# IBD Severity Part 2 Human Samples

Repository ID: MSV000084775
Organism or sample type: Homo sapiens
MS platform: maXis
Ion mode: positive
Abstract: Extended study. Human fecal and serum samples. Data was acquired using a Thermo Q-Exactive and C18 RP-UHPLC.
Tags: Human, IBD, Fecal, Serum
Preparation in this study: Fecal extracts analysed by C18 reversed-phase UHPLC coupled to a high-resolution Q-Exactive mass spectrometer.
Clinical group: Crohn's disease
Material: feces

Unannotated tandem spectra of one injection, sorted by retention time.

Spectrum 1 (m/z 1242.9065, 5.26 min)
[355.2619,3]  [373.2746,8]  [374.2789,2]  [426.3228,37]  [427.3255,10]  [428.3262,2]  [431.2778,27]  [432.2812,5]  [449.2885,2]  [632.4114,8]  [632.9129,8]  [633.4172,2]  [799.5756,3]  [800.5667,2]  [817.5833,54]  [818.5864,27]  [819.5903,7]  [820.5947,2]  [834.6079,21]  [835.6111,11]  [836.5540,2]  [836.6104,4]  [837.0587,3]  [839.5639,100]  [840.5670,36]  [841.5649,4]  [855.5292,8]  [856.5374,4]

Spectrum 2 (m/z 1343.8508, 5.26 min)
[431.2779,3]  [839.5650,100]  [840.5675,54]  [841.5724,14]  [842.5776,3]

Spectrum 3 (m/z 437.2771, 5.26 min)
[189.1624,7]  [215.1778,5]  [245.1542,6]  [355.2638,100]  [356.2682,20]  [362.1773,6]  [401.2334,6]  [403.2946,6]  [407.1659,8]  [409.1816,26]  [410.1845,5]  [427.1900,19]  [428.2063,6]  [434.2872,20]  [435.2456,5]  [435.2825,13]

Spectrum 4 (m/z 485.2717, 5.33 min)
[80.9487,5]  [90.9758,4]  [103.0406,5]  [162.1134,100]  [163.1147,16]  [235.1310,3]  [313.1585,4]  [324.1639,6]  [393.2094,5]  [413.2998,4]  [426.1908,8]  [437.2684,3]  [465.2542,7]  [470.2538,6]

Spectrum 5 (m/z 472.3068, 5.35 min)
[123.1156,16]  [136.1217,15]  [147.1192,19]  [180.1020,24]  [199.1445,20]  [201.1617,18]  [215.1827,14]  [274.2219,17]  [369.2445,17]  [395.2283,27]  [399.3351,22]  [413.2368,30]  [431.2409,59]  [433.2576,16]  [449.2588,52]  [472.3004,100]

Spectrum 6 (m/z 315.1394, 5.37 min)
[121.0897,3]  [122.0594,7]  [123.0637,3]  [124.0759,15]  [136.1098,3]  [138.0924,7]  [139.0061,2]  [160.0424,2]  [166.0890,7]  [178.0541,5]  [179.0935,4]  [180.1026,100]  [181.1046,12]  [192.0713,2]  [204.0332,26]  [206.0469,5]  [218.0511,4]  [222.0450,21]  [223.0458,5]  [224.0605,5]  [230.0911,3]  [240.0541,28]  [241.0570,4]  [242.0713,3]  [244.0463,2]  [254.0761,3]  [258.0647,13]  [259.0725,3]

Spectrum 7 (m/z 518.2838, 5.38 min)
[122.0585,2]  [123.0787,2]  [139.9644,2]  [180.1015,5]  [303.1692,2]  [357.2908,2]  [365.1369,2]  [379.1461,2]  [395.2278,29]  [396.2282,4]  [413.1913,2]  [413.2355,50]  [414.2423,12]  [415.2380,2]  [431.2480,91]  [432.2549,26]  [433.2641,5]  [437.2677,2]  [449.2578,76]  [450.2609,20]  [451.2540,2]  [453.2534,2]  [467.2695,100]  [468.2727,26]  [469.2776,3]  [471.2563,2]  [477.2535,2]  [485.2863,2]

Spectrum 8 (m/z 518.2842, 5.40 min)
[121.0998,4]  [180.0973,4]  [221.1143,3]  [298.9731,3]  [336.0751,3]  [363.0876,3]  [395.2248,30]  [396.2346,8]  [396.2959,3]  [413.2369,48]  [414.2383,12]  [417.2253,3]  [418.0716,4]  [431.2469,77]  [432.2517,14]  [433.2636,4]  [449.2580,46]  [450.2596,21]  [451.0887,3]  [451.2573,5]  [467.2693,100]  [468.2707,25]

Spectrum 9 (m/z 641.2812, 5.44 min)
[89.0587,12]  [124.0814,6]  [133.0853,10]  [177.1097,7]  [199.1274,9]  [204.0854,7]  [221.1387,5]  [225.2075,6]  [263.0569,7]  [269.1328,5]  [344.0889,39]  [551.1836,7]  [594.7919,5]  [598.2437,5]  [639.4175,6]  [641.2745,100]

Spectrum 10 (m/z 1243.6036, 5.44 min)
[85.0281,3]  [145.0468,8]  [163.0604,14]  [164.0647,5]  [271.0817,2]  [325.1125,100]  [326.1129,15]  [415.3168,12]  [416.3188,4]  [433.3326,43]  [434.3293,12]  [435.3306,2]  [487.1639,16]  [488.1639,3]  [595.3833,27]  [596.3852,17]  [597.3885,6]

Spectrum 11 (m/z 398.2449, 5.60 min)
[135.0066,5]  [191.1246,5]  [213.1657,4]  [335.1907,4]  [398.2413,100]

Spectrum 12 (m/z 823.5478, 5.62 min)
[357.2774,5]  [396.2281,2]  [413.2433,2]  [429.2333,17]  [430.2384,3]  [431.2447,7]  [432.2498,6]  [435.2523,3]  [447.2425,39]  [448.2447,12]  [449.2549,19]  [450.2680,4]  [451.2384,2]  [465.2527,22]  [466.2575,6]  [467.2697,29]  [468.2694,8]  [469.2943,2]  [610.8655,2]  [787.5082,4]  [788.5183,4]  [805.5309,17]  [806.5278,12]  [807.5527,3]  [819.4970,2]  [821.5230,34]  [823.5363,100]

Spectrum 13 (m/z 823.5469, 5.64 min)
[90.9796,4]  [253.9887,3]  [357.2765,4]  [413.2379,6]  [429.2371,11]  [431.2592,14]  [432.2437,3]  [435.2531,3]  [437.2661,4]  [447.2430,46]  [448.2455,8]  [449.2610,30]  [450.2615,5]  [465.2586,15]  [466.2638,6]  [467.2655,31]  [468.2721,9]  [554.5942,4]  [787.5151,6]  [788.5322,4]  [805.5313,19]  [806.5244,9]  [821.5225,26]  [823.5369,100]

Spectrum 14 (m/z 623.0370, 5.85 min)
[289.9464,3]  [331.9539,4]  [351.9565,4]  [373.9636,3]  [393.9738,11]  [413.9800,10]  [415.9738,9]  [455.9869,13]  [457.9820,3]  [475.9930,12]  [477.9873,22]  [540.0084,75]  [541.0087,8]  [558.0158,22]  [623.0322,100]

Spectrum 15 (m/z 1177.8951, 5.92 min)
[339.2690,2]  [357.2795,100]  [358.2828,25]  [359.2855,3]  [375.2901,39]  [376.2937,10]  [377.2963,1]  [393.3003,10]  [394.3034,3]  [749.5707,5]  [750.5740,3]  [767.5806,3]  [768.5858,1]  [785.5921,29]  [786.5958,15]  [787.5996,4]

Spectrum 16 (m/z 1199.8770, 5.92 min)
[357.2798,12]  [358.2826,3]  [415.2821,100]  [416.2855,26]  [417.2881,4]  [433.2926,21]  [434.2961,5]  [590.4080,1]  [611.4275,9]  [611.9284,6]  [612.4311,3]  [786.5569,1]  [787.0562,1]  [795.5629,1]  [796.0632,1]  [804.5652,2]  [805.0673,2]  [805.5414,2]  [806.5334,1]  [807.5743,31]  [808.5776,16]  [809.5799,4]

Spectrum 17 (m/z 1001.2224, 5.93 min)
[357.2795,100]  [358.2832,23]  [375.2900,9]  [415.2808,23]  [590.4104,20]  [590.9116,12]  [599.4116,13]  [599.9193,11]  [611.4279,53]  [611.9292,49]  [612.4307,23]  [768.5470,10]  [769.0448,7]  [777.5483,15]  [778.0514,16]  [786.5549,25]  [787.0551,18]  [787.5400,11]  [795.5636,28]  [796.0659,27]  [796.5624,15]  [797.0677,7]  [804.5658,46]  [805.0656,43]  [805.5608,32]  [806.5347,12]  [807.5739,13]  [841.5521,8]

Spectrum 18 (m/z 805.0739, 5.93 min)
[339.2673,1]  [357.2797,53]  [358.2820,13]  [359.2842,1]  [375.2896,2]  [415.2824,100]  [416.2867,20]  [417.2887,2]  [433.2935,21]  [434.2956,4]  [769.5073,2]  [787.5176,4]  [788.5220,2]

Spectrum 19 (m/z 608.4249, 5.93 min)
[149.1317,1]  [161.1324,1]  [175.1482,1]  [181.1221,1]  [193.1255,1]  [195.1394,1]  [207.1376,1]  [215.1800,1]  [247.1708,2]  [275.2003,1]  [339.2690,3]  [355.2643,2]  [357.2792,100]  [358.2824,23]  [359.2857,5]  [413.2378,1]  [415.2808,7]  [416.2863,1]  [431.2449,9]  [432.2468,3]  [433.2846,1]  [449.2587,34]  [450.2579,7]  [451.2642,2]  [467.2684,6]  [468.2701,2]

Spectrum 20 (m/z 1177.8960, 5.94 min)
[339.2679,2]  [357.2794,100]  [358.2827,26]  [359.2863,3]  [375.2903,35]  [376.2934,8]  [377.2963,1]  [393.3007,8]  [394.3043,2]  [749.5716,4]  [750.5727,2]  [767.5814,2]  [768.5872,1]  [785.5921,20]  [786.5947,11]  [787.5992,3]

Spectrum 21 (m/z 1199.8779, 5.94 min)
[357.2792,8]  [358.2858,2]  [415.2821,100]  [416.2861,27]  [417.2874,4]  [433.2928,24]  [434.2965,7]  [611.4271,7]  [611.9286,4]  [612.4301,3]  [787.0594,1]  [795.5618,1]  [805.0614,2]  [805.5264,1]  [807.5744,34]  [808.5777,17]  [809.5801,6]

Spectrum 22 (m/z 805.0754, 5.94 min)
[357.2798,36]  [358.2833,10]  [359.2846,1]  [375.2877,2]  [415.2827,100]  [416.2858,22]  [417.2901,2]  [433.2926,20]  [434.2954,4]  [769.5072,2]  [787.5176,4]  [788.5220,2]

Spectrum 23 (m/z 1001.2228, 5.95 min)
[357.2799,100]  [358.2848,30]  [359.2878,6]  [375.2935,6]  [415.2819,17]  [416.2902,6]  [590.4102,9]  [590.9084,7]  [599.9161,6]  [611.4279,44]  [611.9305,39]  [612.4331,11]  [769.0444,7]  [777.5577,13]  [778.0500,8]  [778.5507,6]  [786.5584,14]  [787.0610,11]  [787.5522,14]  [795.5615,9]  [796.0598,16]  [796.5702,7]  [804.5683,18]  [805.0684,15]  [805.5368,20]  [806.5400,14]  [807.5698,12]  [823.5549,6]

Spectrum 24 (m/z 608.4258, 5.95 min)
[149.1316,1]  [163.1494,1]  [175.1570,1]  [195.1371,4]  [201.1651,2]  [215.1788,2]  [243.2102,1]  [247.1671,1]  [275.2020,3]  [321.2605,1]  [339.2668,1]  [340.2729,1]  [355.2614,2]  [357.2789,100]  [358.2824,25]  [359.2868,3]  [413.2362,1]  [415.2819,4]  [416.2905,2]  [431.2496,11]  [432.2508,2]  [449.2582,29]  [450.2576,6]  [451.2598,2]  [467.2697,6]  [468.2696,1]

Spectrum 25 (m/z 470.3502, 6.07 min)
[80.9485,43]  [95.0875,39]  [314.2651,27]  [336.4095,30]  [397.3130,100]  [415.3242,55]  [447.2317,31]

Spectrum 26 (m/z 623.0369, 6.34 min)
[331.9531,9]  [351.9576,6]  [393.9691,13]  [395.9660,4]  [413.9773,10]  [415.9751,10]  [455.9914,12]  [475.9959,13]  [477.9902,33]  [478.9852,4]  [540.0065,81]  [541.0052,11]  [558.0181,26]  [623.0316,100]

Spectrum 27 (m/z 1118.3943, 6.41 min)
[177.1154,4]  [497.3587,31]  [498.3651,13]  [644.0101,100]  [645.0099,11]  [792.4138,3]  [1033.0497,3]

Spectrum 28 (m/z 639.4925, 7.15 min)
[321.2099,12]  [322.2136,2]  [339.2205,64]  [340.2239,15]  [341.2297,2]  [343.2227,1]  [357.2314,100]  [358.2348,22]  [359.2354,2]  [361.2244,2]  [375.2404,39]  [376.2451,11]  [639.4873,31]

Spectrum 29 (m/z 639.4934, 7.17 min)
[165.0903,1]  [319.2283,1]  [321.2104,13]  [322.2141,3]  [339.2211,66]  [340.2237,13]  [341.2253,3]  [343.2256,1]  [345.2361,2]  [357.2326,100]  [358.2344,29]  [359.2465,2]  [361.2269,2]  [375.2414,47]  [376.2453,9]  [639.4893,28]

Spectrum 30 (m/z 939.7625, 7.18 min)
[339.2237,2]  [345.2394,4]  [357.2343,4]  [375.2484,3]  [639.4872,100]  [640.4921,43]  [641.4954,11]  [642.4952,4]  [643.4772,2]  [644.4817,2]

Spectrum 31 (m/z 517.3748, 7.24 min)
[159.1214,5]  [455.2640,5]  [479.3422,9]  [517.3723,100]

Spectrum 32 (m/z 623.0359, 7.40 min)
[125.9902,5]  [289.9452,5]  [331.9547,6]  [393.9690,14]  [413.9750,8]  [415.9711,11]  [455.9851,12]  [475.9944,17]  [477.9923,30]  [478.9846,4]  [540.0051,89]  [541.0078,11]  [558.0164,22]  [623.0308,100]

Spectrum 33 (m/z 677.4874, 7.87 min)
[675.4318,5]  [677.4791,100]

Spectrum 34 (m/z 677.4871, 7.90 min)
[586.9026,5]  [606.2790,5]  [677.4827,100]

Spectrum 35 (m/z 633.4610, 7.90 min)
[199.0191,6]  [307.1500,5]  [307.2571,4]  [337.2473,4]  [353.2748,4]  [631.3801,12]  [633.4536,100]

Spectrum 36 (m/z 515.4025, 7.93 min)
[112.0291,3]  [223.0495,5]  [231.1439,21]  [232.1504,4]  [240.1486,10]  [311.1496,2]  [313.2023,3]  [313.2775,3]  [314.2121,4]  [327.1567,2]  [331.2174,6]  [332.2194,3]  [349.9742,3]  [350.2581,100]  [350.7594,52]  [351.2591,19]  [351.7601,2]  [353.2617,3]  [359.2657,5]  [369.2294,5]  [387.2419,12]  [388.2380,3]  [405.2576,5]  [459.0232,2]  [461.2835,3]  [513.3670,3]

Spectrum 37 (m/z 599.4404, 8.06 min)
[173.1021,4]  [200.9561,4]  [319.1943,44]  [320.1957,8]  [325.2097,5]  [337.2059,100]  [338.2089,14]  [339.2035,4]  [355.2152,6]  [455.1598,5]  [599.4420,4]

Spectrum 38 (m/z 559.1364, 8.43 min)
[132.9867,3]  [223.0633,2]  [299.0641,2]  [300.0640,2]  [301.0619,2]  [356.0690,1]  [357.0689,3]  [559.1309,100]

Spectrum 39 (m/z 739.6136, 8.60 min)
[223.0959,6]  [340.1769,5]  [381.2980,100]  [382.3012,35]  [383.3108,12]

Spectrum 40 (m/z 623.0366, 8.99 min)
[125.9937,4]  [269.9380,4]  [289.9434,6]  [290.9305,4]  [331.9560,7]  [351.9627,4]  [393.9699,9]  [413.9787,11]  [415.9743,11]  [455.9895,17]  [457.9852,6]  [475.9965,17]  [477.9876,35]  [540.0056,94]  [541.0024,11]  [558.0163,23]  [623.0323,100]

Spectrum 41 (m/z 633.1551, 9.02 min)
[73.0484,2]  [80.9477,1]  [223.0653,2]  [224.0734,1]  [225.0637,3]  [268.0035,1]  [282.0509,1]  [285.0049,1]  [287.0077,1]  [297.0899,1]  [299.0656,1]  [300.0672,1]  [301.0559,1]  [343.0089,1]  [353.2580,1]  [355.0733,2]  [356.0728,3]  [357.0699,5]  [358.0662,2]  [359.0657,1]  [372.1076,1]  [373.1014,1]  [431.0895,2]  [633.1501,100]

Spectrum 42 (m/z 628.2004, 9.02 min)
[73.0470,17]  [149.0439,5]  [223.0659,59]  [224.0653,15]  [225.0433,25]  [266.9987,9]  [281.0512,17]  [285.0093,33]  [286.0145,8]  [287.0094,4]  [288.1632,4]  [297.0826,21]  [299.0621,37]  [300.0629,17]  [301.0525,7]  [331.1027,7]  [343.0092,4]  [355.0721,100]  [356.0725,32]  [357.0696,20]  [359.0323,23]  [371.1032,11]  [372.1071,6]  [373.0967,6]  [375.0841,4]  [429.0892,10]  [430.0893,7]  [445.1263,4]

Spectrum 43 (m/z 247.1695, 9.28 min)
[53.0284,6]  [76.9325,7]  [83.0592,7]  [107.0629,7]  [124.0872,100]  [125.0880,11]  [148.0844,13]

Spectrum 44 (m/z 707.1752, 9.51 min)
[73.0463,1]  [193.0833,1]  [267.0060,1]  [286.0139,1]  [299.0650,2]  [301.0667,2]  [342.7692,1]  [355.0699,3]  [356.0686,3]  [357.0668,3]  [358.0651,2]  [359.0266,2]  [360.0318,1]  [361.0355,1]  [372.1003,1]  [373.0932,2]  [430.0866,1]  [431.0964,2]  [707.1692,100]

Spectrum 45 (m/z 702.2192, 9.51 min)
[223.0639,40]  [224.0612,6]  [225.0377,5]  [225.0615,6]  [266.9978,7]  [281.0527,18]  [282.0509,7]  [285.0106,7]  [286.0078,8]  [297.0767,6]  [298.0851,6]  [299.0633,26]  [300.0663,10]  [341.0219,17]  [355.0693,100]  [356.0714,29]  [357.0666,9]  [359.0263,33]  [360.0305,8]  [361.0262,6]  [371.1002,34]  [372.1044,22]  [373.0895,5]  [429.0909,29]  [430.0899,11]  [431.0901,9]  [445.1224,6]  [503.1104,7]

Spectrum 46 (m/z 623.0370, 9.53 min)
[289.9465,5]  [290.9298,5]  [331.9535,10]  [351.9618,6]  [373.9668,4]  [393.9727,18]  [413.9821,7]  [415.9733,12]  [455.9849,14]  [475.9935,15]  [477.9904,29]  [540.0058,86]  [541.0042,8]  [558.0189,22]  [623.0320,100]

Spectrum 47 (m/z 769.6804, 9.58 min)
[194.9973,5]  [197.0130,9]  [198.0113,5]  [210.9867,5]  [213.0058,13]  [273.2101,5]  [417.2797,4]  [431.2797,4]  [436.2764,5]  [437.1846,6]  [769.6729,100]

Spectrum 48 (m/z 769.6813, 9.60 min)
[80.9489,7]  [163.0740,7]  [178.9991,10]  [194.9958,10]  [197.0111,18]  [198.9921,9]  [213.0053,16]  [215.0221,5]  [232.9964,8]  [235.1790,4]  [247.0128,5]  [267.0850,7]  [281.1049,9]  [283.1009,5]  [286.8093,5]  [433.2570,8]  [435.2849,8]  [436.2787,6]  [449.2944,9]  [519.3674,8]  [769.6758,100]

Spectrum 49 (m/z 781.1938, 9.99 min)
[149.0431,1]  [223.0627,7]  [224.0634,2]  [226.0530,1]  [266.9958,2]  [281.0494,1]  [286.0081,1]  [298.0900,1]  [299.0660,3]  [300.0660,4]  [301.0610,2]  [341.0194,1]  [342.0135,1]  [355.0705,11]  [356.0736,10]  [357.0684,9]  [359.0279,4]  [359.0665,1]  [360.0292,4]  [361.0262,2]  [371.1006,4]  [372.1040,4]  [373.0990,5]  [416.0404,1]  [429.0881,3]  [430.0877,3]  [431.0905,4]  [781.1879,100]

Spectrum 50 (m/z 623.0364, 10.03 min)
[331.9536,6]  [333.9488,5]  [351.9611,7]  [393.9721,13]  [413.9775,11]  [415.9743,14]  [455.9870,18]  [457.9829,6]  [475.9929,16]  [477.9903,39]  [478.9871,5]  [540.0083,77]  [541.0089,13]  [558.0157,34]  [559.0213,4]  [623.0322,100]

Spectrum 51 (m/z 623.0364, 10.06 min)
[331.9562,9]  [351.9606,5]  [393.9709,11]  [395.9672,4]  [413.9738,7]  [415.9744,12]  [455.9895,16]  [457.9840,4]  [475.9961,16]  [477.9891,32]  [540.0057,86]  [541.0097,10]  [558.0162,24]  [623.0336,100]
